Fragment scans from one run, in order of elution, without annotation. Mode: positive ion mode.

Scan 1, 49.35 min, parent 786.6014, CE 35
Large at m/z 268.2241, 449.5012, 502.2925, 506.3858, 519.1487, 524.5140, 548.4526, 571.0415, 607.1608, 631.5399, 768.1522, 769.6296.
Small at m/z 252.0446, 283.2911, 447.2693, 466.5330, 480.9948, 520.5912, 537.4619, 645.2875, 654.4046, 660.1406, 666.2502, 675.3416, 726.4857, 740.0770, 768.7955, 770.6962.

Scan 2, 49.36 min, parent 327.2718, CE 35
Large at m/z 249.1763, 309.1752, 310.3469.
Small at m/z 129.0862, 143.1327, 155.0704, 213.2590, 227.1416, 281.1846, 291.2643.

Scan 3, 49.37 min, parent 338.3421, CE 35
Large at m/z 303.3261, 304.3173, 321.2554, 322.3336.
Small at m/z 107.1193, 109.1295, 114.1133, 121.0459, 123.1081, 135.1278, 139.0914, 142.1646, 149.1285, 156.2061, 177.1977, 184.1833, 191.2052, 207.2054, 212.1942, 219.2491, 221.2228, 223.1320, 226.2631, 233.2687, 240.2055, 247.2306, 254.2914, 268.3376.

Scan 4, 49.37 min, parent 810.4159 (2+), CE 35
Large at m/z 665.8677, 666.5560, 679.8658, 680.5479, 722.3362, 723.0630, 736.2551, 736.9411, 737.5719, 788.1368, 793.5690, 801.7215, 1065.4703, 1164.4656, 1165.5474, 1221.5232, 1222.5632.
Small at m/z 308.1947, 681.4781, 727.6590, 728.6357, 789.1796, 792.7441, 802.6094, 994.4414, 995.4617, 1066.4795, 1166.5790.

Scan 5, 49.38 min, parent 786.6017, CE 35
Large at m/z 267.0385, 268.2218, 502.2662, 506.3221, 513.0439, 519.3366, 520.4490, 524.3831, 537.3223, 603.3568, 622.0123, 649.3428, 674.6007, 768.4675, 769.3910.
Small at m/z 280.7979, 406.4205, 418.2753, 489.2798, 530.5057, 533.3609, 534.7046, 548.1865, 596.4167, 614.3977, 673.9437, 742.2136, 759.4822.

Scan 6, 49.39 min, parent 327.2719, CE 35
Large at m/z 249.1701, 309.1849, 310.2158.
Small at m/z 129.0678, 143.1438, 155.0966, 199.2230, 213.0510, 227.1215, 281.2245, 291.1629.

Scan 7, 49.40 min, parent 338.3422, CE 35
Large at m/z 303.3156, 321.2549, 322.2802.
Small at m/z 114.1324, 121.1614, 137.1555, 139.0461, 142.1205, 149.1724, 167.2036, 177.1830, 184.1411, 191.2236, 198.1159, 205.2097, 209.2344, 212.2620, 226.2137, 240.2250, 247.2167, 254.2675, 268.2379, 296.2977.

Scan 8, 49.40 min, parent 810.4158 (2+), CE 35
Large at m/z 666.0359, 680.0401, 681.0314, 722.6418, 736.4009, 737.0317, 788.0212, 793.6034, 801.8962, 1065.5055, 1164.4402, 1165.4912, 1221.4994.
Small at m/z 308.1207, 456.1679, 667.0283, 723.5952, 728.0806, 737.9808, 789.0667, 792.5864, 794.5316, 994.4195, 995.4707, 1066.4323, 1166.5076, 1222.5033, 1223.5610.

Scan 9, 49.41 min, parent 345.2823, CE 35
Large at m/z 309.1832, 327.0373.
Small at m/z 153.0172, 213.1359, 230.9801, 249.2424.

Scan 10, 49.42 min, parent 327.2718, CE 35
Large at m/z 249.1286, 309.1862, 310.2462.
Small at m/z 97.0925, 129.1200, 155.1274, 199.1322, 213.1186, 227.1287.

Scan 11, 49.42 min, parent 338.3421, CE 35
Large at m/z 303.3342, 321.2640, 322.2585.
Small at m/z 109.0838, 123.0973, 128.0403, 135.1493, 137.0645, 153.0628, 156.1936, 163.1891, 177.2023, 181.1824, 184.1997, 191.2137, 195.2306, 198.1746, 205.2446, 223.2790, 226.2888, 233.2954, 240.1858, 254.2316, 268.2109, 282.2856, 296.3610.

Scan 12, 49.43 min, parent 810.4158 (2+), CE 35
Large at m/z 665.8359, 666.6541, 680.1121, 681.0328, 722.7299, 736.4003, 737.0494, 738.0240, 788.0952, 801.7731, 1065.4833, 1066.5015, 1164.4564, 1165.5222, 1221.5171, 1222.5098.
Small at m/z 308.2957, 439.0427, 723.6608, 728.1312, 788.9764, 793.1307, 794.0057, 802.5995, 994.4467, 1166.5255, 1223.6248, 1358.5699.

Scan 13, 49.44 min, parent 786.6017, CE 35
Large at m/z 267.0514, 502.3417, 506.2740, 519.2491, 520.4634, 524.3936, 536.3938, 674.3351, 768.3993, 769.3878.
Small at m/z 268.2299, 271.1060, 281.9588, 307.0262, 395.2880, 483.9531, 523.3027, 533.0570, 534.1991, 563.5361, 603.5452, 605.8611, 611.7387, 645.2110, 660.5645, 688.7796, 697.1946, 742.6149.

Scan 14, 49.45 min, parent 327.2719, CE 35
Large at m/z 249.1198, 309.1950, 310.2767.
Small at m/z 129.1216, 155.0596, 169.0735, 213.0596, 227.1342, 281.3347, 291.2651.

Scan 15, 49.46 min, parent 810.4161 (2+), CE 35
Large at m/z 666.0297, 680.0932, 681.1491, 722.6306, 736.3987, 737.1284, 788.0334, 793.5982, 801.8652, 1065.4116, 1164.4443, 1165.5161, 1221.4702.
Small at m/z 308.2695, 456.1901, 667.0496, 671.5402, 723.5502, 727.7280, 728.5204, 789.0461, 792.7709, 994.4653, 995.4675, 1066.5394, 1166.5493, 1222.5250, 1223.5737.

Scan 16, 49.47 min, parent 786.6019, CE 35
Large at m/z 267.1269, 268.2385, 282.9016, 447.8246, 502.5065, 506.3650, 509.4950, 519.2058, 519.9922, 520.6392, 523.7635, 524.5726, 534.4238, 537.6749, 603.3314, 623.2367, 655.3269, 686.1645, 740.7984, 767.4097, 768.4382, 769.8498.
Small at m/z 299.1828, 471.4489, 527.5376, 640.5005, 725.6777, 770.9135.

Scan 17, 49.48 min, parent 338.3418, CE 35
Large at m/z 303.3170, 304.3056, 321.2707, 322.2535.
Small at m/z 109.1484, 111.0838, 121.1624, 125.0909, 128.0347, 135.1301, 137.1322, 142.0987, 153.1961, 156.1124, 163.1760, 177.2224, 181.1089, 184.1538, 198.1862, 205.1759, 212.2071, 226.2253, 233.2516, 240.2470, 247.2587, 254.2462, 268.2260, 282.2394.

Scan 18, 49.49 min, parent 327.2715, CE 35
Large at m/z 249.1539, 309.1528, 310.2740.
Small at m/z 111.0150, 129.0228, 155.1416, 213.1258, 227.0960, 281.0828.

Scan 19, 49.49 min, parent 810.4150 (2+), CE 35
Large at m/z 666.0732, 679.7919, 680.3996, 681.0170, 722.5694, 736.5517, 737.5163, 788.0311, 801.7156, 1164.4921, 1165.4744.
Small at m/z 308.1530, 456.1550, 667.0486, 723.4406, 727.6658, 728.7149, 788.9293, 793.0079, 793.7734, 802.5580, 994.3898, 995.3589, 1065.3823, 1066.4795, 1166.5361, 1221.4447, 1222.6237.

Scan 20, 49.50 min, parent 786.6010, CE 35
Large at m/z 267.2345, 268.1362, 360.3528, 487.2850, 502.4456, 505.9872, 506.6115, 519.4330, 520.4938, 524.4770, 556.6254, 559.1418, 603.3920, 700.5591, 752.4487, 768.6884, 770.1740.
Small at m/z 339.2695, 387.1332, 504.4080, 557.4880, 558.4046, 645.3451, 646.4429, 673.3502, 688.8817, 767.0051, 770.8264.

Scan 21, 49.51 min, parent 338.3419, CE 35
Large at m/z 303.2990, 304.3804, 321.2384, 322.3572.
Small at m/z 111.1468, 121.1548, 135.1293, 137.1515, 138.9783, 142.1411, 149.1530, 153.1620, 156.1200, 163.1001, 170.1934, 177.1310, 181.1813, 184.2317, 195.1920, 212.2308, 219.2728, 226.2401, 240.2109, 247.2707, 251.1304, 254.2319, 268.2802, 282.2745.

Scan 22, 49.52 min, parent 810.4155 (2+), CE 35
Large at m/z 666.0281, 680.0309, 680.9894, 722.6691, 736.3512, 737.0789, 788.0615, 801.9030, 1065.3656, 1164.4290, 1165.5508, 1221.4982.
Small at m/z 308.1881, 456.1309, 667.0856, 671.2999, 723.5991, 727.6743, 738.1796, 789.0451, 792.8431, 793.6487, 994.4199, 995.3068, 1066.3634, 1166.5601, 1222.5471, 1223.5524.

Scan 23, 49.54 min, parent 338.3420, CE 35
Large at m/z 303.3008, 321.2935, 322.3484.
Small at m/z 111.1098, 114.0300, 121.1514, 123.0984, 128.0561, 135.0756, 139.0895, 149.1448, 163.1589, 177.1911, 181.1598, 184.1971, 191.2279, 198.2370, 205.1069, 209.1422, 212.2324, 219.2112, 233.2159, 237.2615, 240.2258, 254.2848, 268.2890, 282.1833, 296.2553.

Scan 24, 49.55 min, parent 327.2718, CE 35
Large at m/z 249.1295, 309.1652, 310.2750.
Small at m/z 155.0602, 199.1694, 213.1081, 227.1404, 281.2281.

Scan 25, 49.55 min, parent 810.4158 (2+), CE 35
Large at m/z 666.1057, 679.8122, 680.5136, 722.6359, 736.3109, 737.0671, 787.8318, 788.6749, 801.7151, 1065.4685, 1164.4469, 1165.5498, 1221.4801.
Small at m/z 308.2841, 456.1648, 538.3751, 667.0120, 681.4625, 723.6161, 727.6943, 792.7515, 793.3516, 794.1317, 802.4263, 994.3958, 1066.4333, 1166.5212, 1222.5308.

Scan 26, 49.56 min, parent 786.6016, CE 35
Large at m/z 267.3334, 362.4028, 428.3938, 448.4343, 470.5278, 502.4843, 506.4325, 519.3074, 520.2549, 523.6322, 524.3764, 535.5766, 537.2464, 553.3682, 603.3281, 644.7137, 685.7363, 731.0512, 741.9443, 759.2892, 767.4926, 768.5701, 769.5862, 770.6408.
Small at m/z 472.5026, 486.4855, 522.3881, 627.4699.

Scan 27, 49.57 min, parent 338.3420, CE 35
Large at m/z 303.3532, 321.2667, 322.3854.
Small at m/z 109.0981, 111.1301, 114.0912, 121.1633, 122.9839, 125.0896, 128.1696, 139.1540, 142.1304, 156.1287, 163.1425, 167.1783, 170.1261, 177.1852, 191.2044, 226.1649, 237.1756, 247.2459, 254.2156, 255.2260, 268.3188, 282.3043.

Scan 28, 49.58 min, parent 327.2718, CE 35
Large at m/z 249.1624, 309.1804, 310.2276.
Small at m/z 155.1574, 213.1257, 227.1174.

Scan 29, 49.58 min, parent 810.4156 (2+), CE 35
Large at m/z 665.8225, 666.5403, 679.7999, 680.5203, 722.4370, 723.2147, 736.3312, 737.1288, 788.1164, 801.9290, 1065.4253, 1164.4219, 1165.5243, 1221.5151.
Small at m/z 308.1842, 681.3892, 727.6695, 728.3978, 789.0670, 793.1829, 794.0601, 801.2702, 994.4258, 995.3460, 1066.4054, 1067.5771, 1166.5298, 1222.4978.

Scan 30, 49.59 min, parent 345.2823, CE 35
Large at m/z 309.1713, 326.9985.
Small at m/z 153.0899, 213.1773, 230.9351, 249.0494.

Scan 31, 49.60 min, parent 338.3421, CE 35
Large at m/z 303.3317, 321.2697, 322.3639.
Small at m/z 111.1244, 121.1564, 123.1082, 128.1064, 135.0860, 139.1701, 142.0860, 156.1440, 177.2164, 184.1693, 191.1724, 198.1761, 205.1736, 212.2543, 226.2672, 233.2162, 240.2093, 247.2861, 254.2620, 268.3338.

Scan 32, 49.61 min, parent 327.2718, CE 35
Large at m/z 249.1978, 309.1907, 310.2603.
Small at m/z 155.0736, 213.0940, 227.1231.

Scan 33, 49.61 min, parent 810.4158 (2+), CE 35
Large at m/z 665.8024, 666.4094, 680.0051, 681.0397, 722.6457, 736.3858, 737.1158, 788.0533, 802.0562, 1065.3994, 1164.4951, 1165.4882, 1221.5137.
Small at m/z 308.2000, 456.2082, 667.1271, 671.2515, 723.5294, 727.9046, 789.1224, 793.2072, 794.0278, 801.3145, 994.4081, 1066.4570, 1166.4509, 1222.5676, 1223.5010.

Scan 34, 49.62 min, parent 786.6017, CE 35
Large at m/z 267.7787, 346.1225, 502.4520, 506.3333, 511.1656, 519.4264, 520.3577, 524.1787, 533.1088, 537.1414, 551.3714, 553.9933, 645.7781, 675.7546, 707.3533, 723.5969, 729.4606, 739.9641, 767.6924, 768.3854, 770.5186.
Small at m/z 292.9424, 301.7993, 491.3395, 534.7320, 643.6218, 725.6724, 750.6390.

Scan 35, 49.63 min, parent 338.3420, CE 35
Large at m/z 303.3284, 304.3488, 321.3022, 322.2794.
Small at m/z 109.1058, 114.1008, 121.0575, 123.0831, 125.0996, 142.1869, 151.1070, 153.1474, 163.1708, 177.2180, 198.2432, 212.2145, 219.2663, 233.2161, 240.2745, 254.1864, 268.2375, 282.2474.

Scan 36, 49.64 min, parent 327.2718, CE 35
Large at m/z 249.1670, 309.2151, 310.2333.
Small at m/z 155.1573, 213.1086, 227.1231.

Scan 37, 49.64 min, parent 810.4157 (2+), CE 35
Large at m/z 679.7902, 680.5322, 736.5583, 737.5517, 788.0754, 801.8585, 1164.5022, 1165.5439.
Small at m/z 438.9846, 456.2540, 665.9099, 666.5449, 681.4775, 722.4305, 723.1754, 727.6955, 728.5837, 789.0021, 793.1777, 794.0125, 994.3782, 995.4329, 1065.4191, 1066.4849, 1166.5271, 1221.4323, 1222.5273.

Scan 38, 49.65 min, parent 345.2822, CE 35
Large at m/z 309.1720, 327.0497.
Small at m/z 213.2122, 231.0852, 249.2727.

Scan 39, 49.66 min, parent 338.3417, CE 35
Large at m/z 303.2703, 321.2840, 322.3885.
Small at m/z 109.0675, 111.1225, 114.0828, 121.1259, 123.1134, 125.1337, 128.1272, 139.1339, 149.1933, 151.1460, 156.1615, 163.1285, 170.2020, 184.1967, 191.2476, 198.1529, 205.2345, 219.2181, 226.2253, 233.1518, 237.0718, 240.2371, 268.2427, 296.2281.

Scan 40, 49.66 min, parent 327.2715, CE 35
Large at m/z 249.1188, 309.2022, 310.2130.
Small at m/z 155.0639, 213.1492, 227.2133.

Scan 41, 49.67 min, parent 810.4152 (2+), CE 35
Large at m/z 680.0699, 681.0370, 722.6393, 736.5909, 737.6456, 801.8983, 1164.4507, 1165.4583.
Small at m/z 439.0978, 456.3043, 665.9958, 666.9666, 723.6755, 727.9246, 787.9030, 788.5502, 793.2794, 793.9427, 994.3223, 1065.4691, 1066.5154, 1166.5001, 1221.5837, 1222.4838, 1223.4036, 1358.6088.

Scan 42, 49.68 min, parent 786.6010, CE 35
Large at m/z 253.0706, 267.0706, 268.0838, 281.1237, 447.3934, 486.7796, 502.2998, 506.3511, 519.0361, 520.2390, 524.3508, 530.2756, 533.3372, 537.2181, 673.5714, 722.9030, 768.0508, 769.7501, 770.7309.
Small at m/z 234.9549, 390.7914, 448.4462, 460.2581, 562.7031, 610.4641, 683.6146, 729.6579, 741.5210.

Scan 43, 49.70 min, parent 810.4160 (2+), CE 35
Large at m/z 665.8577, 666.7264, 679.7985, 680.4158, 681.0925, 722.4063, 723.1592, 736.3434, 737.0788, 787.8297, 788.6542, 801.7393, 1065.3990, 1164.4851, 1165.5975, 1221.4596.
Small at m/z 308.2061, 456.3681, 727.6621, 738.0037, 792.7766, 793.4029, 794.1495, 802.4883, 994.4020, 1066.5078, 1166.5338, 1222.4673.

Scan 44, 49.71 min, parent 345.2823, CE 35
Large at m/z 309.1500, 327.0297.
Small at m/z 153.0624, 213.1956, 230.9186, 249.2021.

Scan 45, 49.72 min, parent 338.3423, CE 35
Large at m/z 303.2901, 304.3019, 321.2571, 322.2412.
Small at m/z 111.1520, 121.1402, 125.0799, 128.1435, 135.1112, 137.1577, 142.0916, 149.1920, 151.1021, 156.0556, 177.2151, 181.1702, 184.1984, 191.2020, 195.2084, 198.1606, 212.2198, 226.1915, 233.2604, 240.2285, 247.1990, 254.2859, 268.2117, 282.2815.

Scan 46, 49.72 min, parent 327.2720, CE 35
Large at m/z 249.2156, 309.2178, 310.1639.
Small at m/z 155.1578, 213.0274, 227.1092, 281.2035.

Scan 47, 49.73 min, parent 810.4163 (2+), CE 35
Large at m/z 680.0510, 722.5711, 736.5698, 737.5419, 788.1070, 801.7667, 1164.4214, 1165.4702.
Small at m/z 308.1656, 665.8647, 666.4683, 681.0651, 723.6235, 728.0475, 788.9387, 793.1430, 794.0758, 802.6406, 994.3681, 995.3283, 1065.3571, 1066.4858, 1166.4543, 1221.5436, 1222.5087.

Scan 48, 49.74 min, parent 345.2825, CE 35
Large at m/z 309.1525, 327.1428.
Small at m/z 143.1636, 153.1144, 213.1884, 231.1360, 249.2380.

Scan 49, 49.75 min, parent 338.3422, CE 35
Large at m/z 303.3335, 321.2484, 322.3474.
Small at m/z 109.0291, 121.1566, 123.0369, 125.1314, 128.1299, 137.0912, 139.0554, 163.1804, 170.1615, 177.1106, 181.1722, 184.1660, 191.1647, 193.1895, 198.2522, 205.1429, 207.1788, 212.1872, 226.2810, 233.1953, 240.2954, 247.1356, 254.2704, 268.2472, 282.2894.

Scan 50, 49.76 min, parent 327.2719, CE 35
Large at m/z 249.2078, 309.1544, 310.1965.
Small at m/z 213.1952, 227.1520, 281.1580.

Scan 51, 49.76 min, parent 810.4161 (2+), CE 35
Large at m/z 665.9059, 666.5590, 679.8358, 680.4782, 723.0601, 736.3395, 737.1602, 788.1331, 801.7745, 1065.3894, 1164.4553, 1165.5308, 1221.4487.
Small at m/z 308.2807, 456.2322, 538.2583, 681.4359, 722.3408, 728.2217, 789.0832, 793.2255, 794.0887, 802.5119, 994.4817, 995.4584, 1066.4688, 1166.5718, 1222.5024.

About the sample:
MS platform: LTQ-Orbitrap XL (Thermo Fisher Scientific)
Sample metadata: blank injection
Dataset: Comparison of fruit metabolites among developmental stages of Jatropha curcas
